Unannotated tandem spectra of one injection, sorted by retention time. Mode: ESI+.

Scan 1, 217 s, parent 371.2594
115.060	12%
117.069	11%
157.102	16%
169.109	39%
177.097	12%
190.219	12%
195.141	13%
197.138	13%
198.141	17%
203.063	15%
283.986	11%
327.046	14%
335.244	15%
343.141	12%
344.268	12%
348.976	12%
350.018	12%
352.679	12%
353.247	100%
354.255	13%
369.360	13%
371.262	82%

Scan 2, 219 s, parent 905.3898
202.034	9%
412.166	12%
449.911	15%
489.205	12%
505.081	12%
531.042	10%
597.219	16%
673.766	10%
710.338	10%
718.062	10%
728.005	10%
732.064	11%
734.840	10%
749.836	10%
764.922	13%
768.133	10%
768.774	12%
790.101	11%
835.282	9%
869.265	10%
899.988	10%
905.390	100%

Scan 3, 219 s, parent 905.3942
187.154	6%
225.021	4%
267.173	5%
314.760	5%
479.054	4%
514.458	4%
557.884	4%
565.365	4%
597.207	6%
597.302	4%
598.221	4%
617.583	7%
630.040	4%
663.706	4%
682.198	4%
689.688	4%
719.424	5%
762.779	8%
797.049	5%
797.857	5%
848.440	5%
905.401	100%

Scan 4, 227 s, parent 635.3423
163.077	10%
224.066	11%
293.147	14%
297.122	10%
357.143	11%
358.150	24%
359.162	14%
360.129	10%
387.196	100%
388.198	28%
405.211	10%
406.222	13%
464.229	22%
465.221	23%
480.844	12%
510.256	23%
511.264	35%
512.265	10%
523.697	9%
589.300	40%
590.290	14%
635.340	70%

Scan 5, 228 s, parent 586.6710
133.089	5%
151.844	4%
164.070	4%
188.107	6%
210.120	5%
211.128	6%
221.135	5%
232.135	5%
239.157	4%
254.133	4%
269.129	5%
284.149	4%
285.171	4%
343.165	100%
344.168	7%
375.141	4%
379.147	5%
464.206	5%
466.240	7%
575.218	4%
584.226	6%
584.648	5%

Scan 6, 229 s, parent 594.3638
89.065	3%
133.090	4%
164.076	5%
343.166	100%
344.167	19%
345.179	4%
467.242	5%
591.316	44%
592.321	27%

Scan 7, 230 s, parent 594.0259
133.091	10%
164.073	4%
177.123	5%
211.124	5%
221.138	6%
225.143	3%
284.155	4%
343.167	100%
344.170	19%
345.174	6%
467.243	7%
591.316	79%
592.321	37%

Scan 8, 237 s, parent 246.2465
83.096	7%
102.098	5%
106.085	4%
113.966	6%
119.090	5%
128.986	6%
162.108	7%
171.024	5%
173.011	4%
175.035	5%
181.064	4%
196.954	5%
202.220	6%
210.158	6%
214.107	11%
224.127	8%
227.185	5%
228.233	5%
246.246	100%

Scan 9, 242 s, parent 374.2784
93.077	5%
133.108	10%
135.124	9%
145.108	12%
159.122	8%
160.104	7%
163.120	10%
167.115	6%
199.157	5%
200.163	7%
241.198	6%
255.208	6%
259.175	10%
273.195	5%
303.866	6%
313.206	5%
337.258	8%
338.256	7%
355.265	100%
356.261	14%
357.269	7%
374.276	17%

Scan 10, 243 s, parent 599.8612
80.063	16%
89.067	79%
133.091	100%
142.093	13%
144.078	16%
146.103	53%
155.103	29%
168.107	15%
175.103	26%
177.120	77%
190.125	17%
191.771	22%
198.115	16%
199.130	26%
221.143	86%
232.131	18%
243.156	21%
254.154	17%
287.191	14%
309.195	22%
468.722	13%
505.456	17%

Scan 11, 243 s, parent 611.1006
89.067	43%
120.084	11%
124.087	18%
133.091	100%
134.045	12%
145.019	12%
159.001	11%
177.117	53%
199.131	23%
201.038	10%
232.134	18%
235.792	11%
243.161	12%
265.146	14%
287.167	18%
309.178	11%
322.195	11%
331.175	13%
504.116	11%
592.251	12%
595.007	10%
608.865	11%

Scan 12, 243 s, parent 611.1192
80.063	17%
87.052	11%
89.067	51%
102.074	12%
113.065	11%
124.086	19%
133.092	100%
144.081	10%
146.098	14%
155.106	21%
177.117	63%
199.127	17%
221.139	35%
243.154	12%
249.114	12%
261.014	9%
321.125	10%
473.300	10%
571.262	9%
589.292	12%
595.271	10%
608.252	10%

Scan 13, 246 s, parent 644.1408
87.053	32%
89.067	62%
102.073	28%
124.085	25%
133.091	100%
146.100	16%
155.104	14%
159.121	7%
168.108	12%
175.103	11%
177.118	59%
188.107	8%
190.126	10%
199.128	35%
210.118	10%
215.046	8%
221.142	36%
235.776	7%
243.156	19%
283.185	12%
309.192	7%
595.842	10%

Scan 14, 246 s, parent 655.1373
87.049	26%
89.067	64%
102.074	37%
117.095	20%
124.085	33%
133.092	100%
144.079	23%
146.098	62%
155.104	42%
177.114	61%
188.117	23%
199.141	20%
207.063	15%
210.121	17%
221.144	24%
223.124	15%
248.801	15%
251.082	15%
285.846	18%
626.376	22%
653.592	18%
655.131	16%

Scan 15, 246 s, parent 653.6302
80.062	26%
87.050	14%
89.067	87%
102.073	27%
124.085	31%
131.075	38%
133.091	100%
134.098	13%
146.099	40%
155.107	19%
157.096	19%
168.112	13%
177.060	17%
177.117	53%
199.131	32%
221.142	36%
239.154	18%
265.174	21%
390.245	13%
407.175	14%
493.192	14%
651.352	13%

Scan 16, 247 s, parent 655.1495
80.063	17%
89.066	60%
117.098	24%
124.086	29%
133.092	100%
134.099	19%
155.110	25%
168.106	18%
177.119	55%
190.124	17%
199.129	22%
209.111	13%
221.143	40%
243.158	14%
265.173	11%
277.818	12%
347.193	14%
377.662	11%
493.050	13%
546.651	12%
607.318	12%
615.833	11%

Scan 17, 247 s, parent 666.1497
87.050	26%
89.066	100%
102.072	22%
124.087	39%
125.087	18%
133.093	85%
146.098	33%
155.103	26%
166.106	14%
175.099	13%
177.060	12%
177.117	58%
189.771	12%
199.126	14%
212.139	18%
221.139	13%
243.151	31%
249.134	17%
265.168	33%
276.161	15%
515.308	13%
552.576	12%

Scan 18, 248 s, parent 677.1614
80.063	19%
87.052	13%
89.065	75%
102.074	34%
111.080	27%
124.081	13%
133.091	100%
146.100	15%
177.116	81%
178.122	13%
191.106	11%
219.119	11%
221.145	39%
254.144	29%
265.170	16%
286.176	11%
309.203	19%
318.118	12%
324.861	10%
529.315	11%
664.371	11%
677.160	22%

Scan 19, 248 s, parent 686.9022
80.062	19%
87.051	19%
89.067	60%
124.088	18%
133.091	100%
146.104	14%
164.110	17%
177.115	33%
194.862	11%
199.128	15%
207.862	9%
221.139	16%
243.159	18%
265.167	28%
276.159	18%
280.166	16%
289.101	9%
298.170	11%
315.200	13%
353.219	13%
372.863	9%
686.894	19%

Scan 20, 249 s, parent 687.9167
80.061	18%
89.067	62%
102.074	14%
113.057	8%
124.087	28%
131.074	16%
133.092	100%
144.083	13%
146.100	38%
155.104	29%
173.131	8%
177.115	50%
178.117	8%
199.129	23%
221.144	23%
233.153	8%
243.154	13%
265.169	8%
353.214	10%
483.403	8%
569.305	9%
681.720	8%

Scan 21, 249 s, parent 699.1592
80.063	13%
89.066	70%
90.069	12%
102.074	18%
117.098	19%
124.086	33%
133.093	92%
134.089	10%
144.081	13%
145.025	10%
146.104	23%
155.104	28%
167.930	10%
177.117	100%
188.108	23%
199.129	39%
221.143	51%
243.157	19%
251.083	11%
271.177	10%
371.236	10%
697.647	23%

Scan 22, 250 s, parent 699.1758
80.063	36%
87.052	23%
89.067	100%
102.072	15%
117.099	32%
124.084	26%
133.092	100%
146.097	14%
155.104	40%
168.116	13%
177.115	44%
178.121	14%
188.118	11%
190.121	22%
219.130	12%
221.140	36%
243.154	15%
570.338	11%
688.933	11%
696.151	11%
697.399	13%
697.649	23%

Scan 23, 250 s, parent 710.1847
80.060	16%
84.092	7%
87.050	33%
89.067	100%
90.071	9%
102.074	9%
113.065	14%
117.098	22%
124.086	16%
133.093	69%
146.098	22%
155.103	13%
177.115	59%
199.130	8%
221.140	18%
243.155	14%
265.166	16%
429.233	9%
590.322	9%
704.920	9%
706.897	7%
708.657	20%

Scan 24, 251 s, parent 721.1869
80.061	24%
87.051	44%
89.067	100%
117.094	25%
124.087	53%
133.092	85%
144.083	12%
166.097	13%
177.062	10%
177.118	41%
178.112	11%
190.123	32%
199.128	20%
221.140	45%
243.150	26%
245.135	11%
263.147	10%
283.173	14%
309.190	12%
485.316	11%
598.945	12%
620.324	10%

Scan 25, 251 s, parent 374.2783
95.097	6%
119.093	11%
121.108	6%
133.107	14%
135.122	8%
143.092	7%
145.106	14%
147.122	10%
159.122	10%
160.125	5%
161.136	8%
173.138	6%
199.152	9%
207.143	6%
221.157	8%
227.150	5%
247.171	22%
337.255	10%
338.260	7%
355.266	100%
356.270	23%
374.279	19%

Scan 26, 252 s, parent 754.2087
80.063	11%
87.051	12%
89.066	100%
117.096	20%
124.084	18%
131.077	8%
133.091	63%
144.080	7%
146.100	12%
155.106	16%
166.092	9%
177.116	57%
188.106	8%
190.127	15%
196.091	8%
199.127	12%
210.121	9%
221.142	41%
243.153	26%
265.171	20%
280.178	7%
737.340	7%

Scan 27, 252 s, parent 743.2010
80.063	13%
87.051	8%
89.067	85%
102.074	26%
117.100	13%
124.088	15%
131.074	9%
133.092	100%
144.081	7%
155.103	12%
161.123	12%
168.113	20%
177.115	30%
189.051	9%
190.122	16%
212.131	10%
221.140	33%
243.159	12%
287.180	12%
614.335	7%
665.590	9%
716.931	9%

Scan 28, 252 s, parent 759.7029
80.062	13%
87.051	23%
89.067	100%
124.087	33%
133.091	53%
144.081	14%
155.100	13%
166.096	20%
168.111	17%
175.102	11%
177.119	28%
188.111	13%
199.102	15%
199.132	15%
237.156	12%
283.180	12%
309.179	11%
309.192	14%
314.741	14%
340.950	11%
437.237	13%
627.852	11%

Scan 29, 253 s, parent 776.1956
87.051	31%
89.065	93%
102.074	20%
117.097	33%
124.083	20%
133.093	100%
146.098	16%
175.089	16%
177.116	35%
210.117	18%
212.137	15%
219.123	19%
221.141	30%
243.148	22%
309.191	20%
325.935	15%
379.244	15%
729.145	15%
773.425	15%
773.712	16%
774.442	16%
776.194	64%

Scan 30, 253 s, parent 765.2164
80.061	13%
87.052	27%
89.067	96%
113.066	8%
117.097	12%
118.100	11%
124.087	26%
125.091	9%
131.075	12%
133.093	100%
134.093	11%
146.103	23%
155.105	22%
175.097	10%
177.115	40%
193.109	11%
199.128	43%
221.142	25%
243.158	25%
265.168	20%
297.121	8%
628.000	8%

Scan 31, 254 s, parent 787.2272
80.060	8%
87.051	31%
89.067	71%
102.074	28%
107.076	7%
117.098	10%
124.084	10%
133.092	100%
146.099	9%
155.104	12%
166.093	11%
175.098	10%
177.119	32%
199.131	29%
210.120	6%
212.138	13%
221.143	18%
243.159	19%
265.174	7%
287.186	9%
327.208	7%
785.439	7%

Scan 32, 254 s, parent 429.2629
88.083	9%
134.074	5%
165.078	8%
166.089	7%
190.130	11%
248.126	9%
250.927	6%
254.290	6%
263.074	7%
270.784	7%
273.876	7%
277.885	5%
296.230	6%
347.735	7%
349.193	7%
373.276	9%
380.939	7%
408.760	6%
413.279	6%
414.669	8%
427.257	6%
429.266	100%

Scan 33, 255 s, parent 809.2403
80.062	9%
87.051	17%
89.067	45%
90.071	10%
102.075	21%
117.096	16%
124.089	11%
133.091	100%
144.084	8%
146.100	12%
155.103	15%
166.092	9%
168.108	10%
177.115	72%
190.123	16%
199.128	21%
219.120	9%
221.141	38%
243.155	17%
265.124	8%
265.168	9%
287.182	8%

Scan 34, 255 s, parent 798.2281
80.062	13%
87.049	9%
89.067	100%
102.076	18%
117.098	9%
124.087	8%
133.090	56%
134.093	9%
146.098	22%
155.106	12%
161.125	6%
175.104	7%
177.119	41%
190.124	10%
199.128	11%
212.139	7%
219.126	18%
221.143	13%
232.126	9%
243.153	9%
265.169	13%
287.175	12%

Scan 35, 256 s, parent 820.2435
80.059	13%
87.048	9%
89.066	70%
102.074	24%
117.097	17%
124.087	16%
133.091	100%
134.092	8%
146.063	8%
146.098	14%
155.106	15%
177.114	58%
190.124	11%
199.130	9%
212.131	8%
221.142	21%
243.156	20%
265.159	17%
309.189	14%
353.210	12%
397.250	9%
818.717	8%

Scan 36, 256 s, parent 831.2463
80.061	12%
87.051	15%
89.067	84%
90.068	10%
102.074	31%
117.097	21%
124.086	23%
133.090	100%
134.092	15%
144.079	10%
146.099	21%
155.107	20%
161.123	12%
168.109	17%
177.115	73%
188.105	11%
199.128	20%
212.135	13%
221.142	18%
243.156	24%
287.681	13%
829.719	12%

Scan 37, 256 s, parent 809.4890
89.066	72%
102.072	15%
117.096	11%
124.085	49%
131.075	15%
133.090	100%
146.099	40%
155.103	20%
159.106	12%
175.100	14%
177.116	47%
190.121	18%
221.141	55%
222.138	17%
243.153	31%
265.166	29%
287.172	14%
329.879	13%
397.246	11%
717.093	11%
803.005	11%
806.752	11%

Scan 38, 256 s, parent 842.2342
80.062	12%
87.050	31%
89.067	100%
111.080	12%
117.098	15%
124.086	18%
133.091	95%
144.084	11%
146.100	17%
155.101	23%
168.111	21%
177.116	73%
188.105	15%
190.124	11%
212.132	13%
219.117	19%
221.140	44%
243.154	31%
265.170	25%
287.181	13%
309.189	27%
617.385	13%

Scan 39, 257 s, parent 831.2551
80.060	10%
87.050	21%
89.066	84%
102.080	11%
124.086	40%
133.090	100%
146.097	28%
152.060	12%
155.099	15%
159.107	9%
168.105	9%
177.116	91%
188.107	12%
190.125	20%
221.144	40%
234.151	9%
243.152	27%
265.162	40%
291.945	9%
397.236	9%
529.315	11%
829.023	20%

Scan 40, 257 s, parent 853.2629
80.062	17%
87.050	20%
89.066	100%
102.073	14%
115.083	8%
117.096	20%
124.086	18%
133.092	67%
134.094	8%
146.100	25%
155.102	12%
168.108	9%
175.099	10%
177.116	54%
188.108	7%
199.129	26%
221.142	27%
243.156	15%
245.141	10%
265.165	12%
287.183	9%
330.212	7%

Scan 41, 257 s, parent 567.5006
80.062	21%
87.050	21%
89.066	86%
102.074	44%
111.079	7%
117.096	6%
124.086	57%
131.075	7%
133.091	100%
134.094	8%
144.082	15%
146.099	39%
155.104	26%
166.094	9%
168.112	19%
177.116	59%
188.107	12%
190.124	6%
199.129	16%
221.140	24%
243.152	7%
265.165	7%

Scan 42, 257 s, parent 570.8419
80.062	25%
87.051	15%
89.066	93%
102.074	47%
117.096	8%
124.086	52%
133.091	100%
134.093	7%
144.082	10%
146.098	36%
155.104	21%
164.110	7%
166.094	10%
168.111	22%
177.116	72%
188.106	10%
190.124	8%
199.128	18%
221.141	20%
232.132	7%
243.153	8%
265.167	7%

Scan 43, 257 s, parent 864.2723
80.062	11%
87.050	17%
89.066	73%
102.075	10%
117.096	17%
124.085	27%
133.090	100%
146.099	22%
166.095	9%
177.116	84%
178.121	7%
190.124	16%
199.128	20%
212.135	17%
219.108	6%
221.141	35%
243.153	26%
256.164	8%
265.166	30%
309.193	14%
353.226	10%
862.762	9%

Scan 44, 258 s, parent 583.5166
80.062	23%
87.051	17%
89.066	94%
102.074	41%
117.097	7%
124.086	35%
131.075	7%
133.091	100%
144.082	9%
146.099	35%
155.103	25%
166.095	14%
168.112	17%
175.095	6%
177.116	66%
188.106	12%
190.122	6%
199.128	20%
210.118	7%
221.141	23%
243.156	8%
265.163	7%

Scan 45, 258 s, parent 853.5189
87.050	34%
89.066	63%
113.070	22%
117.098	20%
133.092	100%
146.094	20%
155.102	16%
177.116	80%
178.117	22%
190.125	39%
221.140	45%
243.151	58%
257.170	18%
265.169	30%
274.169	12%
309.193	29%
316.853	12%
327.192	12%
331.215	15%
516.828	15%
695.723	13%
731.213	14%

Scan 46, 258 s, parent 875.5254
87.050	22%
89.066	100%
102.073	32%
113.067	20%
117.095	19%
124.087	16%
131.076	16%
133.090	89%
146.100	15%
155.107	15%
168.111	15%
177.115	78%
199.130	27%
212.138	16%
221.143	72%
222.140	21%
243.148	20%
265.169	62%
287.178	18%
309.191	27%
793.464	14%
873.997	18%

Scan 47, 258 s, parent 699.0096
80.062	7%
87.051	14%
89.066	80%
102.074	20%
117.097	10%
124.088	23%
133.091	100%
144.081	7%
146.099	17%
155.104	16%
168.111	13%
177.115	55%
188.105	7%
190.122	8%
199.127	17%
221.142	34%
243.154	14%
254.146	8%
265.167	12%
309.189	7%
696.192	7%
696.385	9%

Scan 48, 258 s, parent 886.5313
80.061	10%
87.049	13%
89.066	68%
102.073	13%
117.099	16%
131.074	20%
133.091	100%
134.095	13%
161.120	13%
168.108	19%
175.097	14%
177.116	72%
190.125	15%
199.129	25%
212.136	20%
221.138	34%
234.151	11%
243.153	20%
265.168	34%
309.193	15%
353.215	10%
885.009	10%

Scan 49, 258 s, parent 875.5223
87.051	10%
89.065	59%
102.073	20%
113.064	10%
117.095	14%
124.086	34%
133.090	100%
155.102	32%
161.121	11%
175.097	15%
177.117	31%
199.128	11%
201.117	17%
221.142	17%
234.155	11%
243.152	26%
245.140	22%
256.163	13%
265.170	11%
309.203	11%
322.195	10%
872.759	13%

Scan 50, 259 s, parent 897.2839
87.046	11%
89.066	72%
102.073	39%
117.095	8%
118.102	7%
124.088	50%
133.089	100%
146.096	16%
155.101	13%
159.104	9%
161.120	9%
177.114	39%
199.129	20%
221.140	26%
243.155	9%
265.173	15%
359.217	14%
588.752	7%
617.374	7%
656.301	8%
778.246	8%
895.679	9%

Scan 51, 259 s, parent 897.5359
87.049	14%
89.065	75%
102.074	24%
113.065	15%
131.073	12%
133.090	100%
146.100	32%
155.100	10%
166.089	12%
177.116	47%
190.125	11%
221.143	9%
243.157	23%
309.191	12%
360.881	14%
371.876	10%
397.250	13%
662.394	12%
683.367	11%
731.284	9%
788.391	10%
803.287	9%

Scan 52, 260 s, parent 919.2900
87.049	18%
89.066	100%
102.074	23%
117.095	19%
124.086	24%
133.091	72%
146.095	16%
164.077	13%
177.115	81%
199.122	14%
243.146	23%
251.076	14%
265.169	28%
309.191	12%
331.209	13%
395.217	14%
417.923	12%
644.711	12%
661.892	14%
691.490	12%
740.005	13%
917.536	18%

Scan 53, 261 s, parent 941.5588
87.046	17%
89.066	40%
90.068	10%
102.072	28%
117.093	22%
133.090	100%
134.093	10%
146.097	31%
168.098	9%
175.095	13%
177.116	53%
190.138	13%
199.130	11%
221.140	24%
243.146	10%
265.162	14%
309.191	11%
442.273	12%
584.316	16%
791.830	11%
820.799	10%
940.054	12%

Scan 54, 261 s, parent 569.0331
80.061	22%
87.049	16%
89.065	95%
102.073	30%
124.084	42%
133.089	100%
144.078	9%
146.098	38%
155.101	21%
166.094	17%
168.109	24%
174.074	12%
175.096	12%
177.114	64%
188.103	19%
191.772	9%
207.053	15%
210.116	18%
221.137	25%
232.130	15%
276.155	13%
566.594	10%

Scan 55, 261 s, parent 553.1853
80.061	30%
87.049	13%
89.065	83%
102.073	55%
117.096	9%
124.084	58%
131.074	6%
133.089	100%
134.093	7%
144.080	10%
146.096	41%
155.102	33%
166.092	10%
168.109	17%
177.114	64%
188.104	9%
190.122	9%
199.126	18%
210.118	7%
221.139	17%
243.147	8%
265.162	10%

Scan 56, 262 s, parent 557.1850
80.060	29%
87.049	20%
89.065	79%
90.069	4%
102.073	44%
113.062	5%
124.084	40%
133.089	100%
134.092	7%
144.080	6%
146.096	35%
155.100	15%
164.104	5%
166.091	10%
168.109	16%
175.098	8%
177.113	54%
188.102	5%
199.124	8%
221.139	17%
232.124	5%
415.244	5%

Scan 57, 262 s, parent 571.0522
80.060	30%
87.050	16%
89.065	91%
102.072	42%
117.097	12%
124.085	45%
131.075	7%
133.089	100%
144.080	15%
146.096	35%
155.102	23%
164.106	10%
166.091	14%
168.108	18%
177.114	50%
188.102	12%
190.121	7%
199.124	13%
210.118	10%
221.138	27%
243.151	11%
254.143	6%

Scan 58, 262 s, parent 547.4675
80.061	23%
87.049	19%
89.065	98%
102.072	65%
117.096	13%
124.084	35%
131.073	7%
133.089	100%
134.092	9%
144.080	12%
146.096	12%
155.101	18%
166.092	10%
177.113	70%
178.117	9%
188.109	8%
199.127	18%
210.117	5%
212.133	6%
221.139	18%
232.129	6%
243.149	6%

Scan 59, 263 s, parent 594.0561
80.061	19%
87.051	17%
89.065	95%
102.072	41%
117.094	19%
124.086	38%
133.089	100%
144.080	28%
146.099	42%
155.101	24%
166.092	34%
168.106	15%
177.113	80%
188.105	30%
190.121	18%
199.126	24%
207.055	16%
221.138	41%
235.795	15%
343.159	27%
591.751	15%
592.315	16%

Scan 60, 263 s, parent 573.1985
80.060	33%
87.050	12%
89.065	97%
102.073	51%
107.075	6%
124.085	52%
131.073	11%
133.088	100%
144.082	11%
146.098	22%
155.101	30%
164.102	6%
166.093	18%
168.107	14%
177.113	76%
188.104	10%
199.126	22%
210.114	8%
212.130	6%
221.141	20%
243.151	9%
265.163	8%

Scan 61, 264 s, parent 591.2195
80.061	16%
87.051	16%
89.066	72%
102.074	30%
124.085	38%
133.090	100%
144.082	9%
146.098	39%
155.104	14%
166.094	18%
168.111	14%
177.115	60%
188.107	8%
190.124	8%
199.128	17%
221.141	23%
232.134	8%
254.147	6%
265.166	8%
276.157	7%
343.165	10%
589.296	11%

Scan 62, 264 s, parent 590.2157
80.062	23%
87.050	21%
89.066	77%
102.073	34%
117.094	11%
124.087	45%
133.091	100%
144.080	12%
146.098	34%
155.102	29%
166.095	10%
168.110	27%
177.115	60%
188.106	9%
190.123	11%
199.129	16%
210.117	8%
221.140	24%
232.133	11%
265.169	9%
343.162	22%
464.215	8%

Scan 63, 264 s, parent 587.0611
80.062	35%
87.051	27%
89.066	83%
102.074	58%
111.077	8%
124.086	31%
131.076	8%
133.091	100%
134.094	8%
144.082	12%
146.099	53%
155.103	38%
166.093	21%
168.112	19%
177.115	89%
188.105	10%
199.129	26%
210.120	12%
221.140	24%
243.148	10%
265.153	8%
343.165	12%

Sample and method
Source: Homo sapiens
Instrument: impact
Preparation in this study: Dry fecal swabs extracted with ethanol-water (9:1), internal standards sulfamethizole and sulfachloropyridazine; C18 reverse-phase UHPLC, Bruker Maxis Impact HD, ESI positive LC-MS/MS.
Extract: ethanol-water (9:1)
Clinical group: healthy
Method: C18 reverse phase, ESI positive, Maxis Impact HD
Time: day 18
Material: feces
Project: Malawi Legume Study
Accession: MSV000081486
